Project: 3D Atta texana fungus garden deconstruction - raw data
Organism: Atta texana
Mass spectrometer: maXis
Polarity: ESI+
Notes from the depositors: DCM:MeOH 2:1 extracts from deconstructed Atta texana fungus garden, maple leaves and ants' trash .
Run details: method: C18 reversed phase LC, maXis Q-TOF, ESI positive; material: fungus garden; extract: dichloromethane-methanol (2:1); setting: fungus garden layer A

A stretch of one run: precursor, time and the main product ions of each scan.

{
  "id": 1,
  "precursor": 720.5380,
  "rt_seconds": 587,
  "mass_to_charge": [720.5438,610.4299,609.4164,608.4169,566.4100,548.3992,497.2936,496.2876,465.2946,454.2946,452.3002,436.2675,390.2668,384.1626,349.0964,340.1720,324.1433,279.1496,278.1379,260.1298,234.1445,227.2129],
  "I": [100.0,7.1,14.4,53.4,6.3,6.6,8.6,21.8,4.8,4.9,7.1,23.2,15.9,7.5,4.7,4.5,16.2,6.6,26.0,9.6,6.0,5.0]
}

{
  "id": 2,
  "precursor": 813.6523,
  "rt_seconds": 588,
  "mass_to_charge": [638.4657,610.4633,555.4048,554.4037,526.4091,498.3374,481.3325,480.3321,442.2856,425.2753,424.2663,397.2784,396.2726,368.2042,351.2047,350.1937,322.2008,284.1460,280.2625,256.0793,238.0676,210.0768],
  "I": [15.8,27.0,20.7,90.1,16.6,11.5,46.2,100.0,26.1,14.4,79.5,12.9,31.8,40.5,27.7,65.6,19.3,20.8,12.5,20.5,23.8,15.2]
}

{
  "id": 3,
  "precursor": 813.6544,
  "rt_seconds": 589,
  "mass_to_charge": [636.5925,610.4683,555.4040,554.4053,526.4079,481.3391,480.3297,442.2767,425.2720,424.2693,396.2720,368.2063,351.1982,350.1915,312.1424,294.1344,284.1479,266.1391,262.2525,256.0801,238.0711,210.0776],
  "I": [7.2,16.6,23.3,55.0,12.5,15.9,74.4,26.4,25.2,100.0,19.7,30.1,15.6,45.8,16.6,16.0,10.3,15.1,11.3,8.0,14.8,7.0]
}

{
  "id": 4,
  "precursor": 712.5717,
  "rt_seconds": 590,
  "mass_to_charge": [617.4601,595.4734,496.4503,425.2548,337.2578,313.1258,295.1140,292.2629,257.0619,241.0616,240.0570,239.0537,222.0418,221.0452,211.0588,195.0666,177.0538,159.1218,149.0589,148.0452,135.1136,125.0280],
  "I": [4.5,3.0,3.7,4.4,4.7,9.1,23.3,3.8,13.2,6.6,12.4,100.0,6.3,22.0,3.8,4.6,13.6,3.5,21.3,3.0,3.4,3.6]
}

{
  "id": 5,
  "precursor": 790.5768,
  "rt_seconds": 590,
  "mass_to_charge": [790.5764,788.5872,787.5873,786.6099,786.5645,680.4755,678.4571,618.4393,574.4917,573.4802,566.3110,548.3962,467.3273,376.1731,369.2370,349.1874,348.1815,303.2047,279.1428,279.0853,209.1528,198.9757],
  "I": [100.0,7.4,21.5,9.7,6.9,5.6,10.4,7.7,8.6,9.0,8.6,7.6,6.0,20.2,6.9,11.6,7.0,5.9,5.9,7.1,5.8,14.2]
}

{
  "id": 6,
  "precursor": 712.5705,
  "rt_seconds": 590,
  "mass_to_charge": [426.2653,425.2555,313.1245,295.1173,257.0650,253.1062,240.0573,239.0555,221.0463,195.0713,193.0475,177.0534,149.0585],
  "I": [3.8,3.0,9.3,7.2,11.2,3.6,12.7,100.0,18.8,3.1,6.8,11.1,17.6]
}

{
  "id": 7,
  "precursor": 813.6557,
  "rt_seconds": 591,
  "mass_to_charge": [610.4656,555.4062,554.4039,526.3996,498.3311,480.3298,452.3323,442.2754,425.2697,424.2675,396.2755,368.2032,350.1935,336.1413,312.1403,294.1339,290.1384,284.1438,266.1346,262.2491,238.0684,210.0765],
  "I": [11.9,16.7,61.4,9.4,9.0,60.4,8.3,20.4,19.4,100.0,14.1,13.8,27.2,14.6,20.6,16.6,8.7,10.6,9.2,9.5,9.0,12.2]
}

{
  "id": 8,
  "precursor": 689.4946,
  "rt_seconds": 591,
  "mass_to_charge": [689.4940,595.4736,579.3725,578.3759,577.3708,575.5006,466.2598,465.2475,360.0290,353.1162,325.2970,318.1706,299.1425,290.1932,285.1634,242.0665,239.0528,207.1022,202.1750,191.0983,180.0712,111.0801],
  "I": [100.0,3.7,2.3,11.3,37.5,2.5,2.1,12.2,2.2,2.3,2.1,1.9,1.9,2.1,1.9,2.0,5.0,2.9,2.0,2.6,2.4,1.9]
}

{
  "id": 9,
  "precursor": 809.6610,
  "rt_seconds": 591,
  "mass_to_charge": [610.4716,554.3987,480.3317,442.2818,424.2660,396.2689,392.2035,368.2025,350.1951,337.1469,336.1407,334.1273,318.1375,316.1176,312.1402,292.1442,290.1384,246.1499,244.1292,238.0679,210.0710,169.0477],
  "I": [13.4,46.8,40.3,14.0,73.3,16.1,30.7,16.6,24.7,23.7,100.0,11.9,13.1,18.7,15.1,10.7,58.9,38.0,11.2,11.1,11.5,20.1]
}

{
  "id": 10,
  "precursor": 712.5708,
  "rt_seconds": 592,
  "mass_to_charge": [369.1911,313.1289,297.1322,295.1179,257.0658,242.0711,241.0693,240.0566,239.0553,223.0596,221.0445,213.0766,211.0573,197.0766,195.0606,193.0473,179.0345,177.0576,169.0872,169.0509,149.0598,147.1181],
  "I": [8.2,10.2,6.8,8.2,18.8,3.8,33.2,15.6,100.0,5.3,48.2,4.0,9.0,7.3,9.9,5.9,3.9,7.3,8.4,5.2,21.2,3.7]
}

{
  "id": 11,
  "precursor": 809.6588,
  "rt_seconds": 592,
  "mass_to_charge": [610.4639,554.4045,480.3265,442.2773,424.2713,410.2189,393.2120,392.2062,354.1555,337.1480,336.1428,334.1339,319.1354,318.1327,316.1178,292.1569,291.1408,290.1384,274.1377,247.1568,246.1475,244.1353],
  "I": [7.0,8.7,7.9,14.9,17.8,8.2,9.1,24.1,9.9,14.0,100.0,9.0,9.0,23.9,23.0,8.5,12.0,38.0,7.7,7.5,52.6,11.9]
}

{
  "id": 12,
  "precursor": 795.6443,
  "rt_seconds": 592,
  "mass_to_charge": [793.5875,792.5688,791.5679,378.1918,369.2197,340.1421,334.2029,323.1290,322.1281,304.1203,294.1330,279.1429,278.1387,277.1169,276.1279,250.1404,250.1084,232.1306,221.0783,221.0420,176.0838,133.1063],
  "I": [8.8,18.6,14.6,16.7,8.9,12.7,26.6,18.2,100.0,15.5,16.4,26.4,66.2,8.2,27.8,19.9,8.0,34.0,8.0,8.5,7.3,7.3]
}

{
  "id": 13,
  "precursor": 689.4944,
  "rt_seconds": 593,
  "mass_to_charge": [689.4946,595.4643,580.3879,579.3828,578.3752,577.3718,573.4974,468.2651,467.2624,465.2442,336.1375,308.1535,307.2591,297.1280,272.1243,242.0718,241.0707,223.0596,197.0821,195.0622,169.0572,167.0711],
  "I": [100.0,2.1,13.5,18.7,8.9,37.2,4.0,2.4,13.7,10.4,2.3,2.6,2.1,2.5,2.6,6.1,21.2,4.0,3.8,6.8,5.0,4.2]
}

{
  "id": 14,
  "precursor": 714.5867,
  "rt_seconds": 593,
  "mass_to_charge": [714.5933,315.1445,313.1277,297.1324,259.0825,257.0690,242.0752,241.0697,239.0556,223.0591,221.0450,197.0806,195.0618,193.0511,179.0703,169.0468,151.0752,149.0589],
  "I": [3.0,5.8,7.6,19.7,8.9,3.9,9.1,100.0,34.5,21.5,27.9,20.7,13.7,5.6,4.4,19.3,8.0,6.3]
}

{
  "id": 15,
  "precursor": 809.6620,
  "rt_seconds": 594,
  "mass_to_charge": [809.6649,410.2176,392.2070,354.1512,337.1486,336.1448,334.1249,319.1343,318.1314,317.1178,316.1181,308.1518,292.1560,291.1384,290.1386,279.0824,247.1492,246.1484,245.1383,244.1342,217.1196,169.0512],
  "I": [6.1,6.3,9.7,11.1,8.2,100.0,5.0,3.7,15.4,4.6,7.8,8.5,6.3,8.3,34.8,6.6,4.9,23.9,4.7,24.2,3.6,7.7]
}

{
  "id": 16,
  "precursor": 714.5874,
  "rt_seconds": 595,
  "mass_to_charge": [425.2497,313.1301,297.1299,295.1160,259.0784,257.0679,242.0759,241.0708,239.0548,224.0643,223.0593,222.0435,221.0439,197.0806,195.0650,193.0495,179.0722,169.0872,169.0473,155.0713,151.0752,123.0802],
  "I": [4.9,5.3,11.3,7.0,4.6,4.9,7.5,100.0,27.1,5.5,14.0,5.0,54.1,14.0,30.4,4.9,7.9,5.9,14.6,4.3,13.6,4.6]
}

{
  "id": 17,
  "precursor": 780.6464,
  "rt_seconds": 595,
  "mass_to_charge": [736.5884,735.5859,652.5367,651.5248,623.4619,577.4499,540.4067,539.4048,522.3989,521.3932,493.4008,410.2726,409.2713,392.2610,391.2592,363.2644,336.1440,297.1428,290.1380,279.1343,251.1410,233.1272],
  "I": [11.9,24.8,5.4,13.3,7.2,4.2,4.4,5.3,19.6,66.3,4.7,7.1,31.7,14.3,100.0,4.4,8.2,5.0,7.8,18.9,4.9,7.4]
}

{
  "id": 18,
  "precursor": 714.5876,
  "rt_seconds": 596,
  "mass_to_charge": [351.1787,315.1445,297.1293,295.1202,282.0960,259.0809,257.0670,242.0721,241.0710,239.0548,223.0598,221.0433,213.0710,197.0808,195.0649,179.0707,179.0326,169.0883,169.0510,151.0750,149.0614,123.0806],
  "I": [3.8,6.5,13.5,5.7,4.0,11.0,11.6,6.8,100.0,37.2,25.0,52.3,4.7,22.1,13.9,4.2,7.7,8.4,17.4,5.2,5.0,5.6]
}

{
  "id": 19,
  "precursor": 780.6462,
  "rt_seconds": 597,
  "mass_to_charge": [736.6042,735.5800,651.5417,539.4095,522.3935,521.3919,410.2738,409.2710,392.2628,391.2598,363.2603,337.1517,336.1438,334.1262,297.1457,290.1401,280.1385,279.1400,251.1349,244.1322,233.1280,173.1548],
  "I": [10.7,20.5,14.8,8.0,26.1,65.9,11.4,41.5,26.0,100.0,9.3,7.8,28.7,8.0,9.8,32.8,10.1,24.5,8.9,9.8,11.3,8.8]
}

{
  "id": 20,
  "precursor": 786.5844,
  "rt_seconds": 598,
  "mass_to_charge": [786.5823,784.5593,676.4748,675.4604,674.4599,672.4518,601.4305,573.4841,563.3422,562.3468,560.2972,421.2532,336.1381,313.2771,277.1089,249.1127,239.0585,215.0750,198.9730,195.0540,195.0040,173.1545],
  "I": [100.0,31.5,7.0,8.9,14.1,10.0,4.3,7.4,6.1,7.5,4.7,4.7,4.3,6.5,6.2,4.8,6.1,5.4,9.9,5.4,9.6,6.4]
}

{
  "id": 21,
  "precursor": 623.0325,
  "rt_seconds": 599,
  "mass_to_charge": [623.0316,558.0153,541.0058,540.0096,478.9885,477.9902,475.9985,457.9857,455.9892,415.9779,413.9713,394.9663,393.9740,391.9785,351.9567,292.9268,290.9197,288.0069,287.9529,274.9396,266.9296,167.9995],
  "I": [100.0,35.3,14.7,98.1,6.5,39.9,22.0,6.7,35.3,11.1,13.3,8.3,30.5,6.8,18.6,6.4,7.1,7.2,10.3,8.1,6.4,8.0]
}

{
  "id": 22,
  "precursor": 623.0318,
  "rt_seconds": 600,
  "mass_to_charge": [623.0288,559.0123,558.0185,541.0038,540.0035,478.9926,477.9853,475.9976,458.9765,455.9883,415.9720,414.9498,413.9652,393.9649,373.9600,333.9430,331.9510,329.9575,288.9297,269.9306,267.9342,168.0005],
  "I": [73.1,5.9,25.3,13.3,100.0,9.5,39.9,23.1,7.2,28.1,19.6,5.1,20.7,12.1,6.4,8.6,15.0,8.5,5.4,5.5,9.5,7.3]
}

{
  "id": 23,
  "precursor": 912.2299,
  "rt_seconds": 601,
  "mass_to_charge": [912.2167,432.0879,431.0880,430.0860,429.0879,362.0241,361.0254,360.0289,359.0275,358.0665,357.0682,356.0690,355.0690,301.0594,300.0619,299.0620,241.0910,240.0974,239.0949,227.0403,225.0425,167.0560],
  "I": [28.1,23.6,51.5,33.9,31.8,18.2,57.2,49.9,57.4,25.0,72.0,51.3,63.3,35.2,43.0,56.0,45.0,38.4,100.0,18.1,56.9,29.0]
}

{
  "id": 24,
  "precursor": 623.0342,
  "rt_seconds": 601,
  "mass_to_charge": [623.0297,602.0323,559.0347,558.0164,541.0048,540.0073,477.9883,475.9953,455.9905,416.9656,415.9729,413.9736,395.9686,393.9756,351.9588,333.9556,331.9525,329.9620,290.9315,246.9115,206.9769,204.9838],
  "I": [100.0,8.7,9.1,63.5,9.6,99.3,43.8,26.3,28.6,10.3,7.7,9.2,8.7,22.8,13.1,9.4,14.3,11.0,11.2,7.7,9.1,8.9]
}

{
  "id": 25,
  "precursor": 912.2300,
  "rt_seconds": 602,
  "mass_to_charge": [432.0888,431.0850,430.0872,429.0889,417.0362,362.0266,361.0280,360.0308,359.0272,358.0655,357.0695,356.0701,355.0703,301.0587,300.0640,299.0615,241.0910,240.0966,239.0946,225.0411,221.0831,167.0551],
  "I": [32.7,54.3,49.9,30.4,25.0,20.6,52.7,36.3,70.0,27.0,70.3,59.6,61.5,44.8,51.3,81.9,35.9,43.8,100.0,41.4,20.8,60.1]
}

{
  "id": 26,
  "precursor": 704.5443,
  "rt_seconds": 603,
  "mass_to_charge": [704.5405,592.4154,462.2824,435.2907,434.2897,416.2802,351.1639,350.1578,323.1685,322.1649,305.1592,304.1552,287.1475,286.1446,276.1585,263.1272,245.1180,226.1205,217.1233,190.1220,188.1078,176.1047],
  "I": [33.8,10.5,49.0,16.2,59.0,11.5,12.4,41.1,15.3,100.0,8.8,78.2,20.4,79.0,17.1,13.1,29.8,10.3,10.2,47.5,8.7,9.8]
}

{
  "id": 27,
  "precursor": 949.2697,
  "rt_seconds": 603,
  "mass_to_charge": [431.0882,430.0909,429.0880,415.0347,360.0281,359.0273,358.0738,357.0682,356.0694,355.0663,301.0571,300.0703,299.0604,285.0119,281.0479,241.0995,240.0933,239.0948,225.0458,221.0808,167.0555,147.0662],
  "I": [16.4,26.4,73.4,18.5,33.6,72.6,11.6,19.4,41.9,100.0,18.0,13.0,67.0,12.4,16.3,21.5,17.1,91.8,23.9,12.4,45.2,16.6]
}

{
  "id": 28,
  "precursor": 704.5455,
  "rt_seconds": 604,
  "mass_to_charge": [704.5416,592.4167,463.2886,462.2838,435.2951,434.2897,416.2738,351.1656,350.1600,323.1693,322.1655,305.1573,304.1542,287.1453,286.1437,281.1360,276.1592,263.1270,258.1490,245.1185,217.1208,190.1224],
  "I": [22.1,10.6,11.9,31.0,14.6,50.9,8.9,15.1,56.8,21.4,100.0,11.5,80.5,8.6,91.3,10.0,15.7,10.9,8.7,32.6,9.1,50.1]
}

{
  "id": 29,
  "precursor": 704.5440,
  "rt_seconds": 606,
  "mass_to_charge": [704.5468,592.4153,574.4118,463.2874,462.2877,435.2946,434.2888,368.1706,351.1611,350.1605,323.1670,322.1650,305.1588,304.1543,287.1463,286.1430,276.1591,263.1274,246.1210,245.1180,217.1228,190.1233],
  "I": [17.0,7.2,8.2,10.7,42.5,13.6,49.0,7.7,12.3,67.4,17.8,100.0,14.7,65.0,16.8,82.2,18.4,7.9,6.7,26.8,8.0,38.9]
}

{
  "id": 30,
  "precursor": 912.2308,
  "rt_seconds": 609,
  "mass_to_charge": [912.2186,432.0877,431.0863,430.0869,429.0868,361.0257,360.0296,359.0299,358.0658,357.0693,356.0671,355.0708,301.0569,300.0598,299.0620,285.0053,241.0915,240.0953,239.0941,226.0422,225.0415,167.0560],
  "I": [33.3,23.0,46.4,25.1,46.5,57.5,35.3,84.4,20.6,88.1,64.5,63.7,48.1,42.7,49.0,20.5,40.7,40.7,100.0,24.5,33.9,33.2]
}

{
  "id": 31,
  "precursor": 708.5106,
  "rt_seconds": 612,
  "mass_to_charge": [665.4606,664.4563,663.4528,609.3926,608.3932,607.3907,553.3363,552.3300,551.3276,497.2697,496.2685,495.2655,440.2070,439.2028,383.1422],
  "I": [5.7,21.9,48.2,8.3,31.8,86.5,7.2,38.2,100.0,6.1,30.1,99.3,3.9,18.8,3.3]
}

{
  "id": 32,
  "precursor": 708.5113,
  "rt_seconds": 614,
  "mass_to_charge": [665.4617,664.4578,663.4538,609.3983,608.3948,607.3911,553.3351,552.3318,551.3283,497.2711,496.2693,495.2654,440.2058,439.2034],
  "I": [5.5,23.1,52.2,7.2,31.8,82.0,6.3,35.0,100.0,5.3,27.8,94.8,4.7,17.8]
}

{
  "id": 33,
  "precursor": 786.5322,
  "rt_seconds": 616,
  "mass_to_charge": [664.4521,663.4506,608.3994,607.4016,552.3298,551.3323,495.2678,125.0833,124.0867,123.0906,122.0913],
  "I": [3.6,5.9,6.7,8.8,4.7,8.2,6.2,10.4,100.0,11.7,3.6]
}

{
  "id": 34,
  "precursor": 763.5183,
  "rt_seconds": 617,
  "mass_to_charge": [761.6021,446.3681,359.0893,307.1848,296.2707,239.2376,201.1649,195.0067,189.1614,183.2101,175.1459,135.1146,102.1290,101.0697,99.0921],
  "I": [8.4,4.6,5.6,4.8,6.1,4.6,6.1,17.3,9.3,4.7,5.3,4.8,100.0,58.5,6.1]
}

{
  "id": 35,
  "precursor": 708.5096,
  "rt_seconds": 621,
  "mass_to_charge": [665.4537,664.4740,663.4521,609.4001,608.3911,607.3925,554.3415,553.3295,552.3418,551.3269,496.2697,495.2641,440.2029,439.1983,383.1331,265.1819,215.1756,175.1157,173.1531,162.1468,141.1294,109.1021],
  "I": [6.8,12.5,34.9,9.1,33.3,100.0,4.0,9.7,30.4,95.2,30.4,97.8,4.7,22.6,6.5,3.7,3.9,3.5,4.3,3.2,4.1,7.1]
}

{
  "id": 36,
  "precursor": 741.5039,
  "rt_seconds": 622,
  "mass_to_charge": [741.5065,739.6082,739.5748,739.4235,599.4830,597.4943,459.1818,409.2973,327.2415,299.0740,297.1425,259.1177,255.0993,251.1910,250.1763,248.1688,217.2070,213.1584,187.1377,173.0042,167.0535,95.0872],
  "I": [100.0,3.5,3.8,6.1,2.8,3.2,3.1,4.4,3.0,3.3,2.7,3.2,3.0,2.8,2.7,3.5,3.5,3.2,2.7,3.0,2.9,3.5]
}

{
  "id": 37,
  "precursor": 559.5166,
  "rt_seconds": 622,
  "mass_to_charge": [559.5128,557.3768,391.2870,219.1132,210.1414,165.0934,99.0440],
  "I": [100.0,1.9,1.7,2.0,1.7,2.2,2.2]
}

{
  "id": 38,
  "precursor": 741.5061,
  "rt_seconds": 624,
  "mass_to_charge": [741.5028,739.4215,631.4722,621.4811,597.4777,536.4235,461.2074,425.3097,406.2958,392.2770,391.2792,350.2467,349.2542,337.2785,306.2512,278.2518,239.1811,177.1618,177.0970,151.1470,148.9917],
  "I": [100.0,6.1,3.2,3.9,3.4,3.2,5.6,5.0,3.4,4.3,12.1,4.2,3.6,4.2,3.3,4.2,3.8,3.4,3.1,3.4,3.6]
}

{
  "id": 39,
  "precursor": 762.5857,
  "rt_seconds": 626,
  "mass_to_charge": [762.5874,692.6566,651.4777,650.4673,607.4727,606.4680,605.4468,604.4605,573.4843,550.4161,495.3555,494.3411,449.3539,448.3390,438.2841,393.2840,383.2278,382.2136,337.2195,336.2140,193.1218,189.1233],
  "I": [100.0,7.0,11.8,27.7,24.5,29.0,7.3,9.1,7.8,7.6,6.9,25.6,11.0,32.1,7.4,9.5,7.1,11.3,10.2,30.9,11.2,7.0]
}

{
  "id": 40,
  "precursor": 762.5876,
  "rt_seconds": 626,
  "mass_to_charge": [762.5868,652.4650,651.4607,650.4662,607.4816,606.4647,604.4682,573.4853,538.3319,496.3492,494.3506,492.3288,455.3094,448.3485,382.2292,337.2755,336.2182,301.0659,262.1500,217.1442,195.0026,188.0402],
  "I": [100.0,6.6,11.0,19.4,13.8,29.0,14.3,9.7,7.3,6.0,26.0,15.2,5.3,11.2,10.8,5.8,26.0,6.3,7.3,7.8,11.8,7.2]
}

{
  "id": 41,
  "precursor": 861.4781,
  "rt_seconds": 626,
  "mass_to_charge": [861.4715,615.4808,606.2419,605.2405,583.2534,565.2379,482.3106,334.1952,329.0381,323.1956,262.2631,173.1300,159.1163],
  "I": [100.0,5.0,9.8,12.1,20.3,6.0,5.6,6.0,4.9,5.6,6.8,4.5,4.7]
}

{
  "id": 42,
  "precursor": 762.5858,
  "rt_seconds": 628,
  "mass_to_charge": [762.5876,651.4650,650.4601,607.4785,606.4727,604.4617,548.3997,539.3378,494.3458,492.3283,449.3427,448.3435,436.2763,426.2095,392.2734,382.2306,380.2077,336.2112,306.1326,280.1522,194.9998,189.1280],
  "I": [100.0,8.7,22.2,20.5,19.4,15.7,9.6,9.4,22.2,20.4,11.3,18.6,9.3,11.2,10.3,14.6,8.7,15.3,11.8,8.6,17.2,14.1]
}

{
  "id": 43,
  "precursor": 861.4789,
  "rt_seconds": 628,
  "mass_to_charge": [861.4764,858.6544,858.4808,857.6990,633.4994,606.2342,605.2427,584.2413,583.2453,531.3651,503.2912,319.1294,313.2792,270.9946,176.0642],
  "I": [100.0,4.5,4.1,5.4,4.2,6.0,25.3,4.7,7.8,4.1,5.1,4.5,4.5,8.1,5.0]
}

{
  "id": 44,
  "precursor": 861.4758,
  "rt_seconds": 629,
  "mass_to_charge": [861.4723,812.5297,796.6404,639.4742,616.5024,615.4862,606.2360,605.2319,584.2476,583.2542,448.1333,345.2741,323.2263,317.2061,270.9858,261.2163,255.1335,167.0323,133.0126],
  "I": [100.0,3.3,4.0,3.5,3.2,2.9,5.2,21.6,8.9,18.3,3.6,3.0,3.7,3.7,4.8,3.0,3.7,3.3,3.4]
}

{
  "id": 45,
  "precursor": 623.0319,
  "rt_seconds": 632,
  "mass_to_charge": [623.0337,558.0123,541.0032,540.0086,477.9874,475.9887,457.9754,455.9842,415.9794,413.9797,393.9738,371.9727,351.9669,331.9574,309.9482,305.9627,289.9453,287.9483,267.9430,245.9401,237.0742,225.9939],
  "I": [100.0,29.1,12.2,84.5,36.1,23.0,7.7,21.9,19.5,17.0,14.2,10.2,22.4,21.0,7.6,7.6,7.9,15.3,9.9,13.0,7.6,7.5]
}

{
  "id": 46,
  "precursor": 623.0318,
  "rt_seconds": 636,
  "mass_to_charge": [623.0352,602.0198,558.0139,541.0076,540.0053,477.9986,475.9973,455.9897,415.9701,395.9593,393.9680,371.9738,353.9531,351.9506,331.9507,309.9527,291.9361,289.9416,287.9514,266.9233,245.9359,238.0804],
  "I": [100.0,8.7,40.5,9.6,86.5,24.9,26.0,24.5,10.3,13.0,24.2,8.8,11.6,6.9,16.4,8.2,8.2,10.9,8.7,8.0,11.0,7.6]
}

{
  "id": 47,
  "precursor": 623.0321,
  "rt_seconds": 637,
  "mass_to_charge": [623.0334,621.4063,558.0173,541.0052,540.0031,477.9865,475.9998,457.9886,455.9878,415.9775,413.9719,393.9731,352.9526,351.9569,333.9461,331.9533,309.9475,289.9442,269.9385,267.9443,204.9714,125.9918],
  "I": [100.0,13.7,28.8,29.3,97.7,46.6,29.7,13.8,29.7,10.9,24.0,25.8,9.0,11.1,19.3,11.7,7.8,8.3,10.8,9.0,10.1,10.5]
}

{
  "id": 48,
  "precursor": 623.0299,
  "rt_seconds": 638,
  "mass_to_charge": [623.0344,619.3975,558.0213,541.0028,540.0079,493.9974,477.9907,475.9897,455.9891,416.9713,415.9696,413.9814,395.9639,393.9693,374.0323,371.9640,353.9511,333.9581,332.9361,331.9533,269.9388,267.9366],
  "I": [100.0,7.2,18.6,14.3,91.8,9.9,28.6,21.4,15.5,12.5,25.8,20.7,11.7,23.2,8.3,7.1,12.3,12.3,8.6,20.7,7.6,11.5]
}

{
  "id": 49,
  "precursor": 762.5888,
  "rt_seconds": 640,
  "mass_to_charge": [762.5881,652.4694,651.4677,650.4669,606.4764,604.4620,548.3960,539.3387,538.3370,495.3401,494.3508,492.3375,426.2117,418.2592,408.1991,390.1941,362.2019,308.1462,306.1364,288.1224,262.1435,216.1408],
  "I": [100.0,5.9,18.8,37.1,5.5,8.0,6.1,5.4,20.6,4.9,9.1,6.8,8.6,6.4,7.8,5.1,14.6,5.0,13.6,6.7,5.3,6.1]
}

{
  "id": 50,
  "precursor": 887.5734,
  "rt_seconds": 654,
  "mass_to_charge": [887.5679,883.7635,856.5255,855.5413,828.5330,827.5468,809.5319,700.5756,610.2830,609.2777,595.2825,593.2798,592.2651,579.4310,575.2678,567.2559,551.2042,549.2429,534.2603,533.2459,173.1532,106.0678],
  "I": [100.0,2.3,2.1,2.2,3.0,5.2,2.1,2.1,3.7,7.1,3.3,9.2,3.0,2.7,6.4,2.1,2.6,2.8,2.0,7.1,2.2,2.3]
}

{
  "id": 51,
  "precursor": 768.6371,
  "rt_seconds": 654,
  "mass_to_charge": [573.4806,481.3276,457.2264,442.9834,351.1805,258.0687,257.0672,241.0683,239.0537,221.0436,197.0132,195.0626,195.0030,194.1689,193.0452,177.0521,175.1456,150.0625,149.0619,147.0515,137.1308,115.0387],
  "I": [8.7,4.6,5.4,5.2,6.0,5.3,65.1,6.0,100.0,21.7,4.6,14.5,79.8,5.6,4.7,15.6,4.8,4.8,11.7,5.9,4.7,6.4]
}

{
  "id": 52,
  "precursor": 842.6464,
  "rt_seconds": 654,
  "mass_to_charge": [842.6506,840.6252,839.7019,730.5176,729.5033,728.5096,614.4848,613.4768,337.1445,272.1752,247.1671,167.0462,112.0807],
  "I": [100.0,5.4,7.4,10.6,8.1,5.7,5.4,6.5,5.6,7.9,5.3,5.5,6.5]
}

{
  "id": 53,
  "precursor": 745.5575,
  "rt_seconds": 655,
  "mass_to_charge": [745.5594,743.5457,634.4437,633.4322,590.4540,522.3149,521.3183,477.3235,459.3015,410.1357,409.1890,407.3271,358.1259,335.2012,295.2038,265.1435,255.1314,239.0679,224.0841,107.0866,101.0636,97.1005],
  "I": [100.0,3.7,8.1,27.5,3.3,2.9,11.3,3.0,2.6,2.7,8.2,2.9,2.7,3.1,2.8,2.8,2.8,3.2,2.7,3.1,2.6,3.3]
}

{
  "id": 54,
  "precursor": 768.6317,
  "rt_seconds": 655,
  "mass_to_charge": [613.4675,595.4849,409.2761,379.3640,257.0662,240.0569,239.0539,221.0452,195.0025,193.0519,185.0822,180.0345,163.1542,163.0718,149.0605,120.9613,101.0710],
  "I": [6.0,5.1,5.5,5.8,56.6,7.7,100.0,14.5,72.5,13.3,8.7,5.8,5.2,6.2,8.1,6.6,7.0]
}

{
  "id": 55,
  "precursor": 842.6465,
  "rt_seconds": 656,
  "mass_to_charge": [842.6468,840.6324,731.5228,730.5343,618.4125,616.3832,615.4931,614.4778,565.2498,555.2307,355.0686,349.1963,337.1405,292.1617,257.0692,231.9939,227.1794,194.0479],
  "I": [100.0,10.6,13.7,9.1,9.4,6.1,6.2,5.3,5.3,6.6,7.1,5.8,6.5,5.8,5.2,6.5,6.4,4.7]
}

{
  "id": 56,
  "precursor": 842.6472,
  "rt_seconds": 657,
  "mass_to_charge": [842.6466,840.6311,773.6125,764.3484,731.5167,730.5274,728.5250,690.9408,687.4655,614.4949,613.4702,443.2659,340.2120,279.0815,173.1534,165.0826,161.0577],
  "I": [100.0,9.7,4.2,4.0,6.6,8.8,5.2,4.7,4.5,4.7,4.5,4.9,4.0,7.5,3.9,3.8,3.9]
}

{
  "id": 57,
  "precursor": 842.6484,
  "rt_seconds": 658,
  "mass_to_charge": [840.6201,731.5802,730.5276,729.5626,728.5023,604.4601,561.2642,504.0799,477.3159,412.2357,409.1674,336.1435,279.0928,199.0256,151.0680,123.1233,109.0999],
  "I": [100.0,27.1,67.7,28.5,68.2,30.4,24.8,24.8,36.0,31.3,29.0,41.1,29.9,32.2,29.4,24.8,33.2]
}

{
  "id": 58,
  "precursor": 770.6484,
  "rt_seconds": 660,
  "mass_to_charge": [725.6191,596.4659,578.5221,573.4946,481.4407,369.1941,260.0782,259.0802,242.0750,241.0701,240.0599,239.0488,223.0591,221.0423,197.0737,197.0083,195.0636,195.0034,190.8975,169.0904,169.0488,151.0756],
  "I": [6.2,6.9,6.1,7.2,5.6,7.1,6.7,20.5,11.0,100.0,7.9,13.9,34.3,13.5,9.4,10.5,16.5,78.3,5.0,7.5,19.9,11.6]
}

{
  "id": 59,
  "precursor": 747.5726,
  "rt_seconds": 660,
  "mass_to_charge": [747.5688,745.5650,716.6804,637.4697,636.4534,635.4467,633.4326,573.4935,524.3364,523.3209,411.2010,409.3454,348.3201,259.0696,241.0714,207.0652,195.0627,183.0263,179.1061,175.1495,162.1344,148.9956],
  "I": [100.0,9.0,1.6,1.5,11.5,16.7,4.1,2.4,2.5,8.1,1.5,1.5,1.6,1.5,1.6,1.6,1.6,1.8,1.8,1.6,1.7,1.7]
}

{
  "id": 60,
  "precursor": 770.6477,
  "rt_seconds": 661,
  "mass_to_charge": [704.9509,651.6132,595.4642,431.2469,294.2473,259.0888,257.0677,242.0680,241.0695,239.0495,223.0571,221.0417,197.0774,195.0678,195.0013,176.1368,169.0491,151.0790,141.0559,139.0800,134.1075,123.0857],
  "I": [4.9,4.5,9.4,5.1,5.0,5.5,7.1,7.1,100.0,5.6,24.6,24.8,13.4,18.9,37.7,5.4,11.6,9.9,5.7,5.0,5.8,5.3]
}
